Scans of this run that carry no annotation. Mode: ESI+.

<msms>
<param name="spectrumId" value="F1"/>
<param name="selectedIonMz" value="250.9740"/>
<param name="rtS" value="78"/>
<mz>227.954 188.977 171.031 164.995 156.883 155.001 152.944 148.969 148.067 134.968 133.967 133.020 115.959 113.961 105.071 97.994 77.909 51.016</mz>
<intensity>9 12 11 9 9 11 10 11 11 10 15 10 100 15 11 10 11 11</intensity>
</msms>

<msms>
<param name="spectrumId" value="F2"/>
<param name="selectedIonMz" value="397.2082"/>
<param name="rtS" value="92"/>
<mz>355.192 347.929 313.115 274.136 273.131 272.128 257.108 237.006 226.010 213.111 212.108 196.114 192.998 190.085 164.068 156.978 136.077 126.090</mz>
<intensity>8 6 6 6 27 100 12 6 7 6 7 8 6 6 9 6 8 10</intensity>
</msms>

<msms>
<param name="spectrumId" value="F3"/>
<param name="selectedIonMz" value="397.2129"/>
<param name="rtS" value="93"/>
<mz>351.176 333.856 275.155 273.128 272.884 272.128 262.047 222.005 213.114 212.135 203.768 198.091 197.077 190.087 179.231 172.812 164.072 132.080</mz>
<intensity>8 6 6 29 6 100 5 6 6 6 6 8 11 8 6 6 6 10</intensity>
</msms>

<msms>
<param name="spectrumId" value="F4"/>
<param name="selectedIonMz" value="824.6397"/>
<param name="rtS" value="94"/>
<mz>470.772 423.236 344.195 325.159 261.159 257.187 247.140 245.130 227.104 217.134 211.144 201.123 186.126 174.135 173.129 143.075 129.104 120.081</mz>
<intensity>29 25 29 24 28 25 25 25 34 30 24 35 51 39 100 26 78 38</intensity>
</msms>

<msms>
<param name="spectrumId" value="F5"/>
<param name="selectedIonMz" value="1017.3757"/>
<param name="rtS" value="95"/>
<mz>512.186 506.181 350.147 260.201 244.091 243.086 230.157 220.109 204.087 201.077 187.079 186.074 168.066 138.053 129.102 126.055 120.080 111.044</mz>
<intensity>33 28 18 22 20 93 22 18 29 19 22 20 41 100 49 27 43 18</intensity>
</msms>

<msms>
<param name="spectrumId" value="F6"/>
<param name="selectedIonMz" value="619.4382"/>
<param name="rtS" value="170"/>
<mz>619.443 604.616 540.007 513.983 433.985 393.963 374.232 353.953 327.235 327.203 315.225 305.275 305.240 280.280 270.933 264.263 250.246 126.969</mz>
<intensity>85 19 47 20 21 31 21 36 20 21 21 19 21 19 19 100 23 18</intensity>
</msms>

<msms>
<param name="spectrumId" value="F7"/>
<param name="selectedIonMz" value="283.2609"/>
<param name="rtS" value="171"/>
<mz>233.896 229.160 228.888 223.142 215.889 201.125 199.148 185.100 173.129 171.110 165.122 163.146 161.094 159.084 149.135 143.087 135.116 107.084</mz>
<intensity>66 100 66 58 65 82 58 71 67 66 64 60 55 61 61 63 61 98</intensity>
</msms>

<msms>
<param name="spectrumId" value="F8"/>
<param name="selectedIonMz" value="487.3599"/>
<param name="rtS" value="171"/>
<mz>487.359 399.202 372.238 354.140 352.250 351.242 345.075 329.232 327.230 305.234 291.109 276.742 267.112 215.185 195.063 171.117 113.005 101.060</mz>
<intensity>100 6 7 7 7 9 7 7 18 9 6 6 6 6 7 7 8 6</intensity>
</msms>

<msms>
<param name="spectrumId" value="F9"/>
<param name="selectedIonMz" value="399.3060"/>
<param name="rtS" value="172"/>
<mz>399.308 380.343 361.230 353.822 329.257 292.284 273.142 272.128 247.206 219.054 217.157 215.053 203.149 189.028 184.070 178.000 160.010 136.119</mz>
<intensity>100 7 7 7 9 7 8 11 7 7 7 7 7 6 11 7 7 7</intensity>
</msms>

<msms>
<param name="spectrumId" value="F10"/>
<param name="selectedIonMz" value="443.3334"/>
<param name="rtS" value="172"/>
<mz>443.334 441.391 440.301 384.319 328.225 305.233 299.158 285.087 275.226 267.147 239.190 204.085 199.138 192.025 187.033 185.887 165.160 121.101</mz>
<intensity>100 10 11 9 9 13 9 9 11 9 10 10 10 9 10 9 9 9</intensity>
</msms>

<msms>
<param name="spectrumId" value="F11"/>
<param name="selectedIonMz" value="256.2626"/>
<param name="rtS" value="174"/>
<mz>256.262 254.202 230.874 213.892 210.887 196.103 177.128 175.142 169.995 167.087 158.153 147.124 144.108 140.957 120.077 120.055 115.963 102.092</mz>
<intensity>100 11 12 12 16 15 14 10 13 11 9 14 9 10 17 9 15 10</intensity>
</msms>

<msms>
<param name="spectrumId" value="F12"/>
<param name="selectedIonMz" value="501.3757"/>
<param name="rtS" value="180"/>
<mz>501.377 459.080 424.165 379.043 338.019 322.091 309.139 287.243 254.942 252.886 233.267 213.143 183.996 178.128 175.013 162.011 158.960 118.958</mz>
<intensity>100 10 9 8 8 9 9 10 8 9 9 7 9 9 8 8 12 9</intensity>
</msms>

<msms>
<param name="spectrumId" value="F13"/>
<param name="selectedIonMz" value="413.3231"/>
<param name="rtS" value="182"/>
<mz>413.320 410.468 406.360 396.760 370.010 360.132 324.174 313.723 294.150 280.924 258.122 240.261 195.244 189.165 187.025 163.078 162.895 126.048</mz>
<intensity>100 26 12 11 11 10 10 10 10 11 11 11 10 10 10 9 10 10</intensity>
</msms>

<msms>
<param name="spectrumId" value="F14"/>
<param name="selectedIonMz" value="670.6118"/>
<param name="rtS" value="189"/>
<mz>670.609 494.477 449.315 405.803 405.074 374.243 373.234 340.274 311.291 284.288 282.282 264.269 252.267 246.862 221.216 188.954 187.058 138.055</mz>
<intensity>100 9 5 5 5 6 7 5 5 5 6 9 8 5 5 6 6 13</intensity>
</msms>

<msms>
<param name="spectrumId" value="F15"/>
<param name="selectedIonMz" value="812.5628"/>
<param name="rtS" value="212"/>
<mz>703.899 694.391 555.555 554.528 553.535 552.533 526.998 503.492 460.982 361.284 326.305 323.949 185.076 184.073 183.909 125.001 98.986 68.063</mz>
<intensity>9 11 8 12 25 48 8 9 12 9 8 8 15 100 9 11 9 8</intensity>
</msms>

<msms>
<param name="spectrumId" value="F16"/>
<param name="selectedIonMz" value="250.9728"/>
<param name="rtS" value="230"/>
<mz>215.898 208.933 206.887 193.930 188.882 187.058 181.104 178.922 176.981 158.912 145.068 139.888 137.967 133.969 117.985 115.960 113.963 97.989</mz>
<intensity>9 8 12 7 8 9 8 11 8 9 7 8 9 48 8 100 18 8</intensity>
</msms>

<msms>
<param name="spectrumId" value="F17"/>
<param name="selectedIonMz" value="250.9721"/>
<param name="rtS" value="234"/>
<mz>196.864 185.947 179.923 178.927 172.000 170.956 168.950 167.973 167.918 156.995 146.943 137.955 133.971 115.960 114.968 100.952 97.951 44.992</mz>
<intensity>9 9 7 8 8 7 10 8 14 8 7 12 49 100 8 9 7 10</intensity>
</msms>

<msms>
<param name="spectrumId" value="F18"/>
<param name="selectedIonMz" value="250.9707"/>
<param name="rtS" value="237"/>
<mz>229.986 208.941 204.878 189.069 185.931 168.044 168.000 167.920 155.983 153.897 133.969 131.966 125.967 116.959 115.960 113.961 107.067 76.109</mz>
<intensity>12 19 12 12 14 12 13 22 12 11 35 16 12 15 100 12 12 11</intensity>
</msms>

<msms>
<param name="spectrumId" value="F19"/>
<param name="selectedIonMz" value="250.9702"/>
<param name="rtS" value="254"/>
<mz>217.066 213.081 203.933 197.908 192.918 190.136 190.016 185.931 174.091 169.915 157.102 156.894 151.970 133.969 131.967 115.959 113.961 97.992</mz>
<intensity>8 8 11 7 8 7 8 8 7 8 8 13 7 40 8 100 17 11</intensity>
</msms>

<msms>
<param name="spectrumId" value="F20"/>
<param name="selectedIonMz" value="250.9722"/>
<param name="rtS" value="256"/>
<mz>205.915 198.874 164.999 151.985 151.003 149.904 140.919 133.970 133.102 117.996 117.963 116.956 116.047 115.958 114.921 113.964 97.988 72.020</mz>
<intensity>9 11 10 11 9 9 9 53 12 9 18 12 9 100 9 9 22 11</intensity>
</msms>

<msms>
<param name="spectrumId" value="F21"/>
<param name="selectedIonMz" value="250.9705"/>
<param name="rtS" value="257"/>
<mz>234.150 220.079 213.942 188.032 188.013 176.920 159.938 152.954 133.970 126.969 117.835 116.959 115.959 113.964 113.918 108.966 98.969 97.988</mz>
<intensity>7 7 8 6 7 6 7 6 38 7 6 8 100 10 6 8 6 10</intensity>
</msms>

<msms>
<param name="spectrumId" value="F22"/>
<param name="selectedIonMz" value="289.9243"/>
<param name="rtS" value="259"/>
<mz>285.870 219.890 208.880 192.906 191.878 190.872 174.899 171.997 166.892 165.117 156.991 156.889 133.970 131.974 130.994 115.960 108.055 107.053</mz>
<intensity>16 16 22 34 15 28 35 17 16 16 15 20 18 20 15 100 16 15</intensity>
</msms>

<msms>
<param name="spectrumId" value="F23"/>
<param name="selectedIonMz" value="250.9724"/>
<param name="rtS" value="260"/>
<mz>230.931 229.987 210.954 203.937 188.979 177.952 158.899 156.988 151.979 147.997 133.969 117.960 116.974 115.959 113.963 99.986 97.990 94.956</mz>
<intensity>6 6 6 10 7 6 6 6 8 7 31 9 10 100 25 7 15 6</intensity>
</msms>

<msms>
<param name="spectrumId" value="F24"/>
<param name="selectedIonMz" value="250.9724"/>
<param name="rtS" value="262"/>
<mz>206.072 203.936 196.975 192.898 191.007 176.935 172.947 172.858 170.922 169.931 169.913 164.997 152.946 133.969 116.964 115.959 111.067 97.991</mz>
<intensity>7 10 8 7 8 6 7 7 7 7 8 12 11 28 17 100 7 6</intensity>
</msms>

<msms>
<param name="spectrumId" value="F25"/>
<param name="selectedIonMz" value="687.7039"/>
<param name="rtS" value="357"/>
<mz>537.733 456.927 442.189 435.726 422.173 387.224 367.197 326.173 324.158 247.145 240.130 227.100 201.123 200.177 181.114 174.132 173.128 129.102</mz>
<intensity>18 19 20 19 22 20 18 38 20 18 29 20 20 18 19 24 100 18</intensity>
</msms>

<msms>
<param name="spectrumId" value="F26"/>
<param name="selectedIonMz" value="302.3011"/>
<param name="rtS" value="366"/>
<mz>302.305 284.291 265.098 258.284 257.908 226.129 221.816 180.098 170.950 163.024 146.985 141.879 133.931 131.089 126.108 123.119 106.086 69.970</mz>
<intensity>100 9 8 9 10 8 7 9 8 8 8 7 7 8 8 7 11 7</intensity>
</msms>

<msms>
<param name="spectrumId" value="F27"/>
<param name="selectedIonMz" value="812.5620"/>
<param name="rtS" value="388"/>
<mz>610.548 553.538 552.534 488.075 470.253 312.101 310.299 305.119 299.058 296.208 265.244 221.996 187.057 184.072 167.102 144.065 134.074 104.865</mz>
<intensity>6 15 79 7 6 7 6 8 8 7 6 6 6 100 6 6 7 8</intensity>
</msms>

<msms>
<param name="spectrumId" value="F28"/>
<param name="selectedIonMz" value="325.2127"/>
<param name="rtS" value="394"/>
<mz>325.213 323.200 307.236 277.185 271.891 244.883 235.912 190.142 184.160 181.103 180.096 168.134 149.025 145.074 136.119 121.028 115.970 111.088</mz>
<intensity>100 14 13 11 11 11 12 15 12 13 12 12 15 13 11 12 11 13</intensity>
</msms>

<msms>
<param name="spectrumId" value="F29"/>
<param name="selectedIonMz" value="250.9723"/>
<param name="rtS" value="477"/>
<mz>224.921 188.883 173.013 170.959 166.959 155.983 137.111 133.968 132.970 130.933 124.088 117.075 116.962 115.960 107.092 97.989 97.969 67.097</mz>
<intensity>9 9 9 8 8 11 8 36 12 9 8 12 9 100 9 14 15 9</intensity>
</msms>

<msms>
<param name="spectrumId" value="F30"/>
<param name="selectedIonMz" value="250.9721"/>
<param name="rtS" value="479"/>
<mz>235.836 232.924 218.940 206.984 195.055 185.931 185.912 167.913 162.903 148.068 140.945 133.970 131.976 117.995 117.958 116.962 115.960 113.963</mz>
<intensity>11 10 10 13 10 16 11 23 13 11 11 39 20 15 20 10 100 38</intensity>
</msms>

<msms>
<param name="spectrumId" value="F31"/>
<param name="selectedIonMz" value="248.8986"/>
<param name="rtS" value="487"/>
<mz>212.957 206.918 205.915 204.870 192.913 168.911 163.083 156.897 151.987 148.089 145.057 144.870 133.969 132.969 124.088 115.959 114.962 113.964</mz>
<intensity>9 10 10 8 9 8 8 16 9 9 10 11 65 10 9 100 9 17</intensity>
</msms>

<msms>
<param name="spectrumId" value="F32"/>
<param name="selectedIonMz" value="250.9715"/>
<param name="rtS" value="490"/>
<mz>239.147 224.007 200.985 190.915 188.878 184.093 183.861 179.060 168.940 160.970 159.968 146.902 140.914 137.978 133.970 115.960 113.964 99.985</mz>
<intensity>6 6 7 6 6 7 7 6 13 8 7 8 7 6 35 100 8 10</intensity>
</msms>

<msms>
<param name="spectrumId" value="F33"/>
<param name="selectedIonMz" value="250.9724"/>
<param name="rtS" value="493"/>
<mz>206.969 196.131 192.907 190.956 190.096 185.937 171.890 169.906 163.886 152.947 144.904 143.084 134.968 133.971 116.962 115.960 97.969 94.120</mz>
<intensity>8 7 7 7 6 7 7 7 7 15 7 7 7 49 29 100 6 6</intensity>
</msms>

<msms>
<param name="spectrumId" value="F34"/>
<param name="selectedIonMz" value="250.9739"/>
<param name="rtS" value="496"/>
<mz>234.900 203.941 187.929 178.926 178.080 177.995 174.969 173.060 156.894 150.938 133.971 131.975 116.959 115.960 113.965 99.990 98.989 97.992</mz>
<intensity>8 7 7 8 7 7 9 7 10 8 30 7 16 100 10 9 7 9</intensity>
</msms>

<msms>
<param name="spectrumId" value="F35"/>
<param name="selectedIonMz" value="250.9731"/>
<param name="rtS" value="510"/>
<mz>229.999 225.867 219.878 191.870 191.246 184.924 169.950 169.914 168.924 167.913 152.991 151.916 133.967 121.026 118.000 116.959 115.960 99.985</mz>
<intensity>9 11 8 8 9 12 10 9 13 17 8 12 23 9 9 9 100 10</intensity>
</msms>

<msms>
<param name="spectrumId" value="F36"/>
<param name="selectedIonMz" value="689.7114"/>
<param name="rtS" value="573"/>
<mz>559.316 528.304 455.267 358.202 344.200 258.145 245.125 233.166 227.103 217.131 198.125 183.153 173.128 170.094 169.131 129.102 126.055 120.079</mz>
<intensity>15 14 15 15 18 27 21 15 25 22 18 17 100 17 14 25 14 30</intensity>
</msms>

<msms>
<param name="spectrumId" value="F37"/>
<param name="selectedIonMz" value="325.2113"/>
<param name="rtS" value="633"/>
<mz>325.213 323.258 307.152 282.310 279.190 265.169 264.125 237.097 231.130 221.070 210.878 201.887 192.878 191.009 166.084 149.023 113.098 95.088</mz>
<intensity>100 10 10 10 10 9 11 10 11 9 14 10 15 9 10 17 9 10</intensity>
</msms>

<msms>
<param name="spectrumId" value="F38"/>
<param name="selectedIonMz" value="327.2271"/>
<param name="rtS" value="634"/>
<mz>327.230 325.206 272.055 261.897 253.028 244.876 238.919 238.876 214.016 206.991 206.965 181.059 181.014 168.005 156.825 153.133 149.021 138.106</mz>
<intensity>100 45 11 15 11 11 10 12 10 10 10 13 10 10 10 12 15 11</intensity>
</msms>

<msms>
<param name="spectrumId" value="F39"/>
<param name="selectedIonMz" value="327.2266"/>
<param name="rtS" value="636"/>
<mz>327.226 325.213 265.894 252.739 249.096 243.224 235.112 232.862 215.890 207.128 181.185 171.072 166.086 165.111 159.051 135.116 127.054 110.064</mz>
<intensity>100 16 5 5 5 5 4 7 9 4 4 5 6 7 5 5 4 4</intensity>
</msms>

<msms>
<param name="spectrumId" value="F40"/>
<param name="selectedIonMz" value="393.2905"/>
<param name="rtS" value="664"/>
<mz>391.306 305.159 301.120 267.108 264.858 189.003 184.986 184.092 176.995 173.030 173.002 153.018 151.037 150.979 150.024 149.022 132.989 123.132</mz>
<intensity>10 12 10 10 10 14 12 9 10 9 19 12 9 10 16 100 9 9</intensity>
</msms>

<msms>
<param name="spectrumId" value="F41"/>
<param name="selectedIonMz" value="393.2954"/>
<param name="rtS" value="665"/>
<mz>331.178 241.145 199.026 195.063 189.001 185.045 185.010 184.983 173.010 158.992 150.027 149.022 145.013 143.002 140.994 130.997 124.996 89.091</mz>
<intensity>18 12 12 16 13 17 17 19 30 25 24 100 16 14 15 16 12 13</intensity>
</msms>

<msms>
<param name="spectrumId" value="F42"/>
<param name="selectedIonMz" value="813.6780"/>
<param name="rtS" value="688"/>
<mz>720.108 675.782 659.695 649.063 575.085 552.532 487.722 401.683 389.106 364.686 344.956 295.100 187.152 185.074 184.070 180.111 124.998 104.111</mz>
<intensity>10 13 15 16 10 53 11 10 11 11 10 13 10 13 100 12 18 12</intensity>
</msms>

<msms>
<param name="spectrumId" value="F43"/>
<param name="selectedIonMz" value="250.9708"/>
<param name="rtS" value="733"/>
<mz>204.870 185.925 173.869 168.922 167.925 165.002 151.987 151.970 133.971 128.867 117.961 116.962 116.004 115.959 113.968 110.071 98.110 97.953</mz>
<intensity>7 11 11 9 11 9 8 10 45 7 12 12 7 100 34 9 7 7</intensity>
</msms>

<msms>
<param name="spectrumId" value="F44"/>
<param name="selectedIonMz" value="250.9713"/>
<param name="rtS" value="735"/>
<mz>243.874 224.918 180.873 170.867 158.927 156.903 146.976 133.972 131.933 117.961 116.962 115.959 114.968 113.963 112.895 111.871 102.981 99.987</mz>
<intensity>11 7 8 7 10 9 15 44 7 12 18 100 7 10 8 8 7 11</intensity>
</msms>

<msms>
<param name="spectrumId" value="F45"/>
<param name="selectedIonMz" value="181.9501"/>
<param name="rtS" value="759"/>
<mz>159.933 158.971 156.983 155.036 142.896 141.960 140.952 131.976 128.939 125.961 121.064 113.963 112.969 103.052 101.937 100.937 99.986 97.968</mz>
<intensity>7 10 8 8 12 29 8 9 19 7 11 27 10 10 10 10 8 100</intensity>
</msms>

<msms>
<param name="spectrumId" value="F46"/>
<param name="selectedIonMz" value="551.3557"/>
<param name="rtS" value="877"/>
<mz>551.353 496.349 489.218 412.251 379.116 354.267 344.802 331.167 319.762 301.139 299.170 253.018 251.088 233.023 184.881 170.091 163.901 143.898</mz>
<intensity>100 10 9 10 11 10 11 9 12 10 9 9 12 9 9 13 9 11</intensity>
</msms>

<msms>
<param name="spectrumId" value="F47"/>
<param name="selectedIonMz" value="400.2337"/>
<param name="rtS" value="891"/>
<mz>341.348 312.081 309.138 306.251 212.099 209.079 205.026 194.997 189.003 185.982 171.070 169.040 148.118 133.975 128.988 120.965 111.076 107.086</mz>
<intensity>65 62 68 69 68 61 62 87 67 62 62 63 62 100 61 69 67 76</intensity>
</msms>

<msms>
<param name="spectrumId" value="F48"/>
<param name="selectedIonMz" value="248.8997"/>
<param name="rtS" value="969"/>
<mz>209.951 191.083 185.896 177.910 167.914 162.924 148.086 144.976 133.969 124.086 117.956 115.959 114.977 113.967 110.068 96.958 91.879 91.054</mz>
<intensity>11 11 17 18 11 11 14 10 54 17 11 100 11 52 10 10 10 10</intensity>
</msms>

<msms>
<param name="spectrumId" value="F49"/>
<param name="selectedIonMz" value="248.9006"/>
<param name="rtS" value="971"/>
<mz>227.966 211.131 169.162 163.916 163.009 162.880 151.984 149.941 147.070 142.934 134.060 133.968 129.070 128.954 115.959 113.962 94.073 66.934</mz>
<intensity>8 9 9 8 7 8 11 7 7 8 7 31 7 7 100 17 7 8</intensity>
</msms>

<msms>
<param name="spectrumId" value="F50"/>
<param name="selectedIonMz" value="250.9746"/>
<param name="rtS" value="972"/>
<mz>206.092 174.994 170.953 170.919 162.895 152.944 151.995 151.975 150.933 133.968 117.989 117.960 116.966 115.960 113.965 99.984 97.991 50.058</mz>
<intensity>8 11 8 11 8 8 8 9 11 28 9 11 8 100 17 8 12 8</intensity>
</msms>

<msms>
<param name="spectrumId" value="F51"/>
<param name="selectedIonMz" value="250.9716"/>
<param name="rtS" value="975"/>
<mz>229.936 193.974 187.920 186.930 185.927 184.929 180.886 172.997 137.964 134.977 133.971 124.919 117.961 116.964 115.959 113.965 101.030 97.991</mz>
<intensity>8 8 7 8 14 8 7 7 12 8 52 7 9 14 100 23 8 11</intensity>
</msms>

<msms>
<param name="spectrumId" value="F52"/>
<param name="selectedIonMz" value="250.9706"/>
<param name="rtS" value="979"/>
<mz>241.828 239.906 210.945 209.965 209.939 207.850 204.934 177.020 133.968 132.902 118.994 117.959 116.959 115.959 114.966 113.966 99.985 97.988</mz>
<intensity>10 9 11 9 9 10 13 11 64 9 9 16 10 100 17 23 10 17</intensity>
</msms>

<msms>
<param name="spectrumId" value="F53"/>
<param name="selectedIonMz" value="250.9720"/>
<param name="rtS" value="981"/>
<mz>244.057 226.922 220.843 197.919 192.101 189.923 189.023 188.915 170.953 167.921 154.969 133.970 115.960 113.964 111.871 103.915 99.986 97.993</mz>
<intensity>7 14 9 14 7 8 8 10 9 8 9 43 100 21 8 8 8 19</intensity>
</msms>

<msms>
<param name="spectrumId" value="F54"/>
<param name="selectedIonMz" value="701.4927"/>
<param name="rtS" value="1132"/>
<mz>659.031 564.507 408.438 375.242 374.234 373.231 371.217 371.163 351.247 330.226 328.227 327.227 265.277 264.270 252.263 227.108 203.918 184.072</mz>
<intensity>8 9 9 11 26 100 16 12 12 8 15 75 11 18 8 8 8 28</intensity>
</msms>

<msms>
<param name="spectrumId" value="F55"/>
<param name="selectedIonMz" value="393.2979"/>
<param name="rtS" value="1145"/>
<mz>351.195 347.261 283.144 203.016 185.007 174.988 173.009 171.000 167.034 158.991 156.974 150.025 149.023 143.986 143.001 134.093 116.969 98.962</mz>
<intensity>15 17 13 15 27 16 16 13 20 22 22 22 100 12 15 15 17 12</intensity>
</msms>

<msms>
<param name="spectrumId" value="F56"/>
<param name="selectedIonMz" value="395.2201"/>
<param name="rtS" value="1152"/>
<mz>313.164 199.026 195.066 189.006 187.025 185.007 184.984 177.006 176.987 174.989 173.010 170.995 169.033 160.991 158.994 156.977 152.992 116.972</mz>
<intensity>52 57 38 81 60 68 65 52 58 100 70 52 37 36 42 41 45 42</intensity>
</msms>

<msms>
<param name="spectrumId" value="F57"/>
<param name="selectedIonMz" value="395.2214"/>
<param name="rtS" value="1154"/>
<mz>331.181 313.174 199.000 189.007 185.011 184.983 181.048 176.986 174.988 173.009 170.993 167.035 160.988 158.994 156.977 153.019 143.000 116.976</mz>
<intensity>40 49 43 79 53 42 37 36 77 100 68 44 44 49 33 31 31 40</intensity>
</msms>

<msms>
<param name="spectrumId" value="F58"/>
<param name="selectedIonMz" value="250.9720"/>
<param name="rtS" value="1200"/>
<mz>220.882 216.941 209.935 208.947 189.872 188.968 187.940 185.927 168.921 167.919 154.950 150.936 145.045 133.968 131.978 117.960 115.960 113.962</mz>
<intensity>10 10 8 10 9 13 9 8 10 14 11 10 8 32 15 11 100 24</intensity>
</msms>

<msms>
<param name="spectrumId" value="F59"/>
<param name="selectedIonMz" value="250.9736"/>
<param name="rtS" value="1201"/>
<mz>208.907 190.949 186.957 168.922 167.921 167.857 165.975 159.968 151.984 150.936 133.971 125.892 116.979 115.959 114.963 113.964 100.938 97.965</mz>
<intensity>10 10 10 18 15 10 10 10 10 10 52 10 10 100 16 16 11 17</intensity>
</msms>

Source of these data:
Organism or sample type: Homo sapiens
Instrument: maXis
Study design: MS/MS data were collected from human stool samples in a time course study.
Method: maXis instrument, MS/MS
Material: stool
Dataset: Human Stool Study from Human Stool
